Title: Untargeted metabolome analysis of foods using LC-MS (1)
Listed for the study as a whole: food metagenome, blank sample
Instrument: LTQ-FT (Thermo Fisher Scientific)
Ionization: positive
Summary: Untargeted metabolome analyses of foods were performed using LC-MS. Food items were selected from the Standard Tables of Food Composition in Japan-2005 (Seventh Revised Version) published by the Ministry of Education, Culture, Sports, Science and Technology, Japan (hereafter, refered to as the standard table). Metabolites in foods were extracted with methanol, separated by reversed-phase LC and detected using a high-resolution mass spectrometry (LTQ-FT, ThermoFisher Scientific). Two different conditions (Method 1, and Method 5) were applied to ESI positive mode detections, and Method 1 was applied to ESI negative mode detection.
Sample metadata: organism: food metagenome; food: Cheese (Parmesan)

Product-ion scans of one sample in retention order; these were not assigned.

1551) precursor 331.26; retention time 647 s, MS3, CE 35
short [≤ 10 %]: [185.028]
tall [> 30 %]: [313.200 314.187]

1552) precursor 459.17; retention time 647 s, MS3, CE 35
short [≤ 10 %]: [172.698 197.775 441.572]
medium [10–30 %]: [440.932]
tall [> 30 %]: [313.239 331.170]

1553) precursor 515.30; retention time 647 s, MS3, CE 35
short [≤ 10 %]: [322.175 331.261 333.210 352.384 443.368 479.414]
tall [> 30 %]: [351.206 369.230 387.276 497.314]

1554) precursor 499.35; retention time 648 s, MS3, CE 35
short [≤ 10 %]: [317.721 335.229 427.396 462.468 463.109 482.287 489.743]
medium [10–30 %]: [409.153 433.384]
tall [> 30 %]: [353.060 371.110 481.376]

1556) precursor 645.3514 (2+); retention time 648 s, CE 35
short [≤ 10 %]: [416.274 517.156 563.344 564.307 571.907 581.279 627.138 636.926]
medium [10–30 %]: [499.305 516.365]
tall [> 30 %]: [415.190 515.362]

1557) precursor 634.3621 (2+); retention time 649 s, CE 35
medium [10–30 %]: [291.061 420.475 515.488 519.282 522.534 532.528 585.433 589.545 602.011 603.943 617.421 653.465 763.268 1076.498]
tall [> 30 %]: [488.174 489.257 542.229 561.030 611.154 612.044 616.353 1077.679]

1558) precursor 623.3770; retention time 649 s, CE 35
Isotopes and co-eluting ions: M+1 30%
short [≤ 10 %]: [399.108 405.274 415.359 495.248 499.355 500.238 501.398 505.487 507.561 513.335 515.445 516.377 517.462 530.956 573.280 578.567 592.478 594.153 599.597 600.804]
medium [10–30 %]: [550.096]
tall [> 30 %]: [477.262]

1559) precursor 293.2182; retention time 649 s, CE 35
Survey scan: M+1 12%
short [≤ 10 %]: [112.117 164.816 206.155 228.034 230.745 283.031 286.268]
medium [10–30 %]: [285.303]
tall [> 30 %]: [275.207 283.776]

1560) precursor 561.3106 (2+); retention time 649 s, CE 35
short [≤ 10 %]: [269.099 414.422 415.025 431.091 452.068 453.086 489.213 493.308 500.575 528.988 543.312 544.204 552.252 619.443 638.793 913.981 932.109]
medium [10–30 %]: [514.445 515.406 829.636]
tall [> 30 %]: [488.011 538.220]

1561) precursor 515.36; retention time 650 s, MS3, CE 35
short [≤ 10 %]: [249.903 316.125 331.289 333.120 347.160 352.280 367.033 385.275 397.434 424.308 425.213]
tall [> 30 %]: [351.197 369.242 387.190 497.370]

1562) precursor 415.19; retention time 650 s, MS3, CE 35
short [≤ 10 %]: [347.274 348.909 367.223 371.451 380.249]
medium [10–30 %]: [378.996]
tall [> 30 %]: [269.017 287.050 397.275]

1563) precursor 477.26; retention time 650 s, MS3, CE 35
tall [> 30 %]: [362.252 459.788]

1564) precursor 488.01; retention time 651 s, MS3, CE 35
medium [10–30 %]: [348.102]
tall [> 30 %]: [250.974 387.579 404.786 414.934 465.847 479.850 483.612]

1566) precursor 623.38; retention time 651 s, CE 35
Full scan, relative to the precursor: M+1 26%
medium [10–30 %]: [399.204 415.302 477.263 502.403 513.716 516.344 531.206 551.395 576.261 586.562 600.603 619.120]
tall [> 30 %]: [400.277 500.571 501.492 508.140 512.972 514.364 515.484 549.947 550.722 599.880]

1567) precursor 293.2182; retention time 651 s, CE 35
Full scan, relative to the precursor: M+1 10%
short [≤ 10 %]: [89.118 130.875 247.133 260.958 291.256]
medium [10–30 %]: [219.767 228.786 229.992 238.836 275.158 275.866 278.270]
tall [> 30 %]: [201.926 270.044 283.773 284.780]

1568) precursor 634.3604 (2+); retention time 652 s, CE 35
medium [10–30 %]: [465.815 485.535 504.120 505.302 508.346 516.353 521.354 542.329 591.092 599.349 604.365 612.336 616.577 652.411 802.397 1076.866]
tall [> 30 %]: [488.200 520.325 610.908 617.254 1076.209 1077.775]

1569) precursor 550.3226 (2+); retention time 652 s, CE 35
medium [10–30 %]: [383.406 385.267 425.537 430.375 440.073 461.397 499.290 504.126 713.408 715.456 861.469 907.520]
tall [> 30 %]: [403.491 404.262 454.987 476.897 477.869 483.572 515.308 516.458 541.808 908.384]

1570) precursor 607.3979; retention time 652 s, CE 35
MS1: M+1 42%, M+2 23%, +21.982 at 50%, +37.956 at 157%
short [≤ 10 %]: [461.302 506.070]
medium [10–30 %]: [439.414 468.371 484.942 495.085 496.209 497.239 522.462 524.411 526.313 530.354 535.153 561.550 589.292 590.113 597.760 605.786]
tall [> 30 %]: [191.198 499.727 521.374 534.090]

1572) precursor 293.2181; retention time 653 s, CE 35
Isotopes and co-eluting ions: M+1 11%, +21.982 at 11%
short [≤ 10 %]: [111.064 249.016]
medium [10–30 %]: [147.094 229.166 251.793 276.242 284.961]
tall [> 30 %]: [274.820 283.845]

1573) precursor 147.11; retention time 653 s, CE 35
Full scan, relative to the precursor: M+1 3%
medium [10–30 %]: [129.048]
tall [> 30 %]: [130.008]

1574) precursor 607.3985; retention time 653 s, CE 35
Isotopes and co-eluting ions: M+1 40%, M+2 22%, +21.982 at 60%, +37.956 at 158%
medium [10–30 %]: [359.274 461.232 462.035 481.272 483.408 484.440 497.311 514.803 515.720 522.410 535.392 539.375 543.245 584.071 590.300]
tall [> 30 %]: [191.145 499.454 500.462 521.475 530.379 534.121 589.143]

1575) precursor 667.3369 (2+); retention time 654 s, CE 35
short [≤ 10 %]: [353.317 500.380 503.324 521.156]
tall [> 30 %]: [499.366]

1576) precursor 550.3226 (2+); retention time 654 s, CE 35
medium [10–30 %]: [191.142 318.198 373.419 376.035 431.382 440.232 456.150 468.777 477.732 481.695 483.498 500.499 540.877 585.293]
tall [> 30 %]: [404.266 439.617 441.031 476.814 489.463 490.346 495.591 532.403]

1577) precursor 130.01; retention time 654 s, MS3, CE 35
tall [> 30 %]: [83.903]

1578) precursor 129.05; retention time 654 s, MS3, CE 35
short [≤ 10 %]: [101.078]
medium [10–30 %]: [110.895]
tall [> 30 %]: [84.017]

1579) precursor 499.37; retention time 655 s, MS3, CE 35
short [≤ 10 %]: [253.026 318.243 324.231 333.189 336.296 354.303 372.145 463.414 482.407]
medium [10–30 %]: [317.224]
tall [> 30 %]: [335.187 353.181 371.151 481.324]

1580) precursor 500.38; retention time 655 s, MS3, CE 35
short [≤ 10 %]: [318.226 334.134 335.066 447.465]
medium [10–30 %]: [353.335 371.441 464.171 482.904]
tall [> 30 %]: [336.248 354.216 370.758 372.325 482.285]

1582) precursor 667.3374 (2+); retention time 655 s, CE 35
short [≤ 10 %]: [337.204 500.349 521.218]
tall [> 30 %]: [499.357]

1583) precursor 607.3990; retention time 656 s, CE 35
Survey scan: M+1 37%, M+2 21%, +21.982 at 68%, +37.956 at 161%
short [≤ 10 %]: [199.814 359.190 378.278 439.392 500.363 515.384 525.554 528.279 531.423 533.567 539.391 562.306 571.443 590.170]
medium [10–30 %]: [191.237 315.300 521.335 523.320 530.539 537.361 561.439]
tall [> 30 %]: [461.070]

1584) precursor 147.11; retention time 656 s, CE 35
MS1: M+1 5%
medium [10–30 %]: [129.010]
tall [> 30 %]: [129.970]

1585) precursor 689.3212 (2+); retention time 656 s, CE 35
short [≤ 10 %]: [851.535]
tall [> 30 %]: [521.344]

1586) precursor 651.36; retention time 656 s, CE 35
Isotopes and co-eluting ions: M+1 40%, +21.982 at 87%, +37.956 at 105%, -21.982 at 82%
short [≤ 10 %]: [355.316 465.382 469.284 484.375 487.336 505.346 633.506]
medium [10–30 %]: [337.244]
tall [> 30 %]: [483.345]

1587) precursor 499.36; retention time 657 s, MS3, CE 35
short [≤ 10 %]: [252.946 324.244 333.223 354.447 372.254 463.281 482.492]
medium [10–30 %]: [317.199]
tall [> 30 %]: [335.145 353.274 371.188 481.363]

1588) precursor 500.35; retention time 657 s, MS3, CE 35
short [≤ 10 %]: [317.962 446.398]
medium [10–30 %]: [334.235 336.937 464.411 465.408]
tall [> 30 %]: [336.269 353.725 354.342 371.434 372.243 482.393]

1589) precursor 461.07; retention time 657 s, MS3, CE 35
medium [10–30 %]: [191.043 262.350 273.283 401.193 424.396 451.925]
tall [> 30 %]: [293.218 333.105 416.285 417.480 443.128 443.931]

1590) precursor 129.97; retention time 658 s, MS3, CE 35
tall [> 30 %]: [83.934]

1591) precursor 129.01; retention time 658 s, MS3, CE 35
short [≤ 10 %]: [101.011 110.958]
tall [> 30 %]: [83.991]

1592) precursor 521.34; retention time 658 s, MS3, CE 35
medium [10–30 %]: [191.072]
tall [> 30 %]: [353.220]

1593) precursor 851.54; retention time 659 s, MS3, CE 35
short [≤ 10 %]: [537.528 580.876 606.831 705.364 800.394]
tall [> 30 %]: [683.435]

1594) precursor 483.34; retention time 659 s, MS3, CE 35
short [≤ 10 %]: [237.261 280.357 302.239 308.287 319.326 338.331 447.527 448.444 466.446]
medium [10–30 %]: [337.205 356.180]
tall [> 30 %]: [355.311 465.438]

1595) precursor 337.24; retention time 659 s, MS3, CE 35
short [≤ 10 %]: [105.260 191.113 290.349 307.558]
medium [10–30 %]: [122.955 291.397 301.233 302.308]
tall [> 30 %]: [209.260 319.333]

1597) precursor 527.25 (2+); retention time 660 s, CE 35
medium [10–30 %]: [191.066]
tall [> 30 %]: [359.205]

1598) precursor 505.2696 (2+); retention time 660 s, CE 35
short [≤ 10 %]: [191.098 338.196]
tall [> 30 %]: [337.314]

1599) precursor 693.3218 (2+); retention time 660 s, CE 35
short [≤ 10 %]: [359.187 627.276]
tall [> 30 %]: [527.299]

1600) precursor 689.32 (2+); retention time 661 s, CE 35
short [≤ 10 %]: [527.306 536.282 673.365 841.359 850.361]
tall [> 30 %]: [521.304]

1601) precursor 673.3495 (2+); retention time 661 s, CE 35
short [≤ 10 %]: [337.309]
tall [> 30 %]: [505.342]

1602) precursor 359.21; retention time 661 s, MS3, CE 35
tall [> 30 %]: [191.024]

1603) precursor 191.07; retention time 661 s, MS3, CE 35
tall [> 30 %]: [108.399 173.136]

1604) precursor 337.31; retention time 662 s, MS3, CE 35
short [≤ 10 %]: [173.926 320.329]
medium [10–30 %]: [191.062 290.100 301.266]
tall [> 30 %]: [209.136 319.275]

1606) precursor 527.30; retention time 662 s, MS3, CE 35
medium [10–30 %]: [191.038]
tall [> 30 %]: [359.207]

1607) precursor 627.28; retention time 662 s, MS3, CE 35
short [≤ 10 %]: [291.143 315.121 434.433 489.318 490.916]
medium [10–30 %]: [333.132 367.216 406.526]
tall [> 30 %]: [389.134 459.127 535.232]

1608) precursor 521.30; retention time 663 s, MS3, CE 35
medium [10–30 %]: [191.108]
tall [> 30 %]: [353.258]

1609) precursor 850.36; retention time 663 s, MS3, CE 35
tall [> 30 %]: [589.301 614.033 704.234 802.825]

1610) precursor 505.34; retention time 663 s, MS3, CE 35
short [≤ 10 %]: [191.095]
tall [> 30 %]: [337.213]

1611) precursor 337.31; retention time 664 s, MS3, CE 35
medium [10–30 %]: [173.938 191.041 302.282]
tall [> 30 %]: [209.153 319.156]

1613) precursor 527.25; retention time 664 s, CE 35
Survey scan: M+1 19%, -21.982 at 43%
medium [10–30 %]: [191.032]
tall [> 30 %]: [359.140]

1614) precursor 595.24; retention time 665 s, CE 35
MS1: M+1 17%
short [≤ 10 %]: [359.263 427.250 536.314]
tall [> 30 %]: [527.278]

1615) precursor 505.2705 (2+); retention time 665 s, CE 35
short [≤ 10 %]: [191.166]
tall [> 30 %]: [337.265]

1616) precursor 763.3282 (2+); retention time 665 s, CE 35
short [≤ 10 %]: [359.236 595.286 830.355]
tall [> 30 %]: [527.326 695.258]

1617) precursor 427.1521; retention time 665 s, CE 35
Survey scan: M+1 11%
short [≤ 10 %]: [191.140]
tall [> 30 %]: [359.197]
